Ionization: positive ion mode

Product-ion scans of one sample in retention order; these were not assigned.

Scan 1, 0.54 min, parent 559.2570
ProductMz | Intensity
53.9789 | 3
114.1082 | 3
147.0543 | 3
268.7865 | 3
319.1364 | 15
383.3840 | 3
431.7749 | 3
559.2576 | 100

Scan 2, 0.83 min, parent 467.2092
ProductMz | Intensity
50.9130 | 5
51.9118 | 6
61.9236 | 6
69.9692 | 6
91.8878 | 19
98.0967 | 7
101.9832 | 7
113.8564 | 8
145.9208 | 7
160.1549 | 7
221.2582 | 6
241.7607 | 7
306.6647 | 7
338.0865 | 7
356.9560 | 7
358.1741 | 7
420.7726 | 7
467.2097 | 100

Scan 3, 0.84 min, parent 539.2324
ProductMz | Intensity
59.9142 | 4
83.9226 | 4
91.8894 | 4
156.9287 | 5
161.9905 | 4
241.8821 | 4
252.2364 | 4
261.0945 | 9
287.9429 | 4
296.0685 | 5
319.1367 | 28
361.1469 | 7
361.7314 | 5
421.1685 | 12
456.4775 | 4
497.2113 | 6
524.5172 | 5
539.2325 | 100

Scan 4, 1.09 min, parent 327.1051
ProductMz | Intensity
51.9163 | 3
70.9466 | 3
84.0809 | 3
107.0851 | 3
127.0393 | 8
166.0866 | 4
166.8493 | 3
248.9102 | 3
264.8729 | 6
280.8337 | 3
287.0024 | 4
311.9244 | 4
327.1051 | 100

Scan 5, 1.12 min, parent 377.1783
ProductMz | Intensity
123.8792 | 5
158.9579 | 6
192.8467 | 5
199.0954 | 7
201.0742 | 10
256.8737 | 6
259.1152 | 10
287.8299 | 6
377.1786 | 100

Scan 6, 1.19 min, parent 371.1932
ProductMz | Intensity
59.0496 | 14
70.9896 | 5
77.0068 | 5
81.0336 | 7
84.0809 | 7
86.0964 | 8
87.0442 | 6
90.9767 | 9
101.0599 | 6
115.1429 | 5
129.1022 | 7
137.1522 | 5
147.0767 | 5
155.0240 | 7
185.0821 | 7
288.9069 | 5
358.0930 | 6
371.1928 | 100

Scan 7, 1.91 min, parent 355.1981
ProductMz | Intensity
59.0496 | 9
70.0655 | 10
79.0066 | 5
81.0337 | 6
86.0964 | 7
87.0443 | 7
90.9767 | 18
91.8888 | 10
113.0598 | 7
116.0707 | 8
127.0393 | 8
132.8895 | 6
133.8405 | 6
206.8912 | 6
225.2609 | 6
309.1568 | 7
310.1595 | 6
355.1977 | 100

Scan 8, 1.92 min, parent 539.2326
ProductMz | Intensity
59.9142 | 6
91.8894 | 6
160.0170 | 5
162.8265 | 6
180.1100 | 6
191.2246 | 6
261.0946 | 10
301.1249 | 8
361.1479 | 11
391.4765 | 6
406.4464 | 6
421.1689 | 17
422.1726 | 7
539.2319 | 100

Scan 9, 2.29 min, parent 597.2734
ProductMz | Intensity
91.8894 | 11
273.8477 | 7
285.1313 | 8
300.8738 | 6
301.1266 | 7
316.7615 | 8
319.1361 | 39
335.2667 | 7
343.1114 | 8
359.1678 | 11
377.1772 | 8
386.3017 | 7
389.7182 | 8
419.1887 | 23
420.1916 | 13
479.2098 | 27
480.2114 | 7
597.2725 | 100

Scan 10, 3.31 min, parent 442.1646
ProductMz | Intensity
124.0760 | 4
151.0868 | 3
171.0499 | 4
180.0810 | 7
181.0844 | 2
190.0654 | 3
192.0812 | 12
193.0847 | 5
206.0843 | 6
207.0920 | 100
208.0955 | 35
209.0989 | 5
235.0978 | 12
236.1014 | 5
377.1340 | 3
379.1239 | 2
385.1772 | 4
386.1804 | 2

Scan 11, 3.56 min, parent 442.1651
ProductMz | Intensity
168.0811 | 3
173.0657 | 13
195.0919 | 2
196.0764 | 7
197.0797 | 3
208.0761 | 5
209.0796 | 3
222.0790 | 3
223.0868 | 100
224.0903 | 35
225.0940 | 4
251.0929 | 14
252.0966 | 4
274.0976 | 3
357.1706 | 3
358.1743 | 2
395.1447 | 4
396.1486 | 3

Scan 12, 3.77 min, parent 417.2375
ProductMz | Intensity
55.0547 | 1
81.0700 | 2
86.0966 | 2
89.0598 | 3
112.1122 | 15
123.1169 | 1
124.0396 | 3
137.0600 | 2
146.0967 | 5
206.0426 | 4
225.1960 | 5
228.0997 | 3
246.1101 | 100
247.1136 | 15
253.1911 | 3
259.1806 | 3
325.1524 | 2
371.1943 | 2

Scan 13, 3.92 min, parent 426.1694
ProductMz | Intensity
173.0656 | 16
174.0689 | 3
180.0809 | 14
181.0843 | 4
190.0654 | 5
192.0810 | 13
193.0846 | 5
196.0761 | 2
206.0843 | 10
207.0918 | 100
208.0953 | 35
209.0988 | 5
235.0977 | 8
236.1015 | 3
258.1025 | 4
341.1760 | 3
379.1493 | 5
380.1528 | 3

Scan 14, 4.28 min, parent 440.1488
ProductMz | Intensity
153.0700 | 6
178.0780 | 7
179.0815 | 2
180.0810 | 27
181.0844 | 8
190.0655 | 26
191.0681 | 8
192.0681 | 3
205.0556 | 11
206.0593 | 2
206.0843 | 13
207.0920 | 100
208.0955 | 33
209.0989 | 5
235.0979 | 82
236.1015 | 27
237.1053 | 4
310.1299 | 2

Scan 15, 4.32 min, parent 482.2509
ProductMz | Intensity
87.9883 | 4
97.0649 | 2
101.0597 | 2
153.0700 | 2
178.0781 | 3
180.0811 | 10
190.0654 | 9
203.0588 | 2
206.0840 | 7
207.0921 | 61
208.0956 | 10
235.0979 | 100
236.1015 | 13
376.1770 | 19
377.1798 | 6
419.2909 | 3
438.1264 | 2
439.1203 | 3

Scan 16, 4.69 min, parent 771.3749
ProductMz | Intensity
108.0811 | 3
171.0686 | 3
192.0815 | 8
196.0971 | 12
206.1175 | 3
207.0920 | 50
208.0958 | 7
224.0660 | 2
224.1281 | 100
225.1320 | 11
235.0982 | 4
258.1067 | 2
349.2133 | 7
377.1533 | 3
405.1587 | 16
406.1623 | 4
605.3175 | 2
726.1459 | 3

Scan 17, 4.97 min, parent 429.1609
ProductMz | Intensity
105.0336 | 18
108.0445 | 46
123.0243 | 100
165.0700 | 8
185.0765 | 46
186.0797 | 7
216.0895 | 13
251.1105 | 11
264.1183 | 49
265.1230 | 11
266.1341 | 22
292.1132 | 8
294.1289 | 47
295.1324 | 10
320.1081 | 16
338.1188 | 40
339.1221 | 8
429.1609 | 29

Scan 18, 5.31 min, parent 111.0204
ProductMz | Intensity
56.9653 | 7
60.0448 | 4
70.0291 | 3
70.0654 | 7
72.9373 | 4
77.9990 | 8
79.0180 | 4
83.0492 | 2
87.0041 | 100
88.0043 | 82
89.0020 | 33
91.8885 | 3
96.0093 | 14
97.0096 | 35
98.0073 | 18
100.0244 | 4
105.0033 | 7
107.0009 | 3

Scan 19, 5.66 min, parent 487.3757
ProductMz | Intensity
51.0267 | 6
67.0550 | 8
80.9479 | 11
90.0222 | 6
90.9767 | 19
91.8878 | 10
91.8902 | 8
95.0853 | 8
119.0859 | 7
120.0556 | 6
158.9643 | 6
226.9520 | 7
262.0485 | 8
263.1994 | 7
348.7784 | 8
473.1544 | 7
487.3758 | 100

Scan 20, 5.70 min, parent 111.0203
ProductMz | Intensity
56.9653 | 5
60.0448 | 3
69.0450 | 2
70.0655 | 7
72.9374 | 4
77.9989 | 7
78.9990 | 2
79.0181 | 2
87.0041 | 62
88.0043 | 100
89.0020 | 36
90.9478 | 2
91.8888 | 2
96.0094 | 6
97.0096 | 54
98.0073 | 22
100.0244 | 4
105.0034 | 4

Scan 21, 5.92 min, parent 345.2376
ProductMz | Intensity
73.8970 | 1
76.9784 | 1
81.0701 | 1
90.9767 | 1
91.8887 | 1
120.0446 | 1
121.1010 | 1
131.8875 | 1
149.0963 | 2
151.0755 | 1
176.8903 | 1
208.9148 | 1
281.0462 | 1
345.2377 | 100

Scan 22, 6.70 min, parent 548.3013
ProductMz | Intensity
60.9701 | 2
81.0702 | 3
89.0596 | 4
119.0857 | 100
120.0892 | 10
133.0650 | 14
150.0140 | 2
157.1013 | 3
236.2137 | 2
263.1277 | 4
296.9382 | 3
328.2324 | 3
522.3444 | 3

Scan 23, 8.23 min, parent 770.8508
ProductMz | Intensity
69.9119 | 1
76.0441 | 1
90.9767 | 87
109.9417 | 1
152.0104 | 1
158.9641 | 91
159.9675 | 2
182.9625 | 1
193.8864 | 1
226.9515 | 100
227.9549 | 2
294.9394 | 2
362.9263 | 13
411.8561 | 1
430.9143 | 3
491.1184 | 1

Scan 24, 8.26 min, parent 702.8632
ProductMz | Intensity
80.9574 | 1
90.9766 | 42
96.1234 | 1
113.1253 | 1
142.1727 | 1
143.9114 | 1
143.9186 | 1
158.9642 | 49
195.8143 | 1
219.9875 | 1
226.9515 | 100
227.9548 | 2
294.9393 | 4
362.9262 | 14
407.4906 | 1
461.4976 | 2
547.6111 | 2
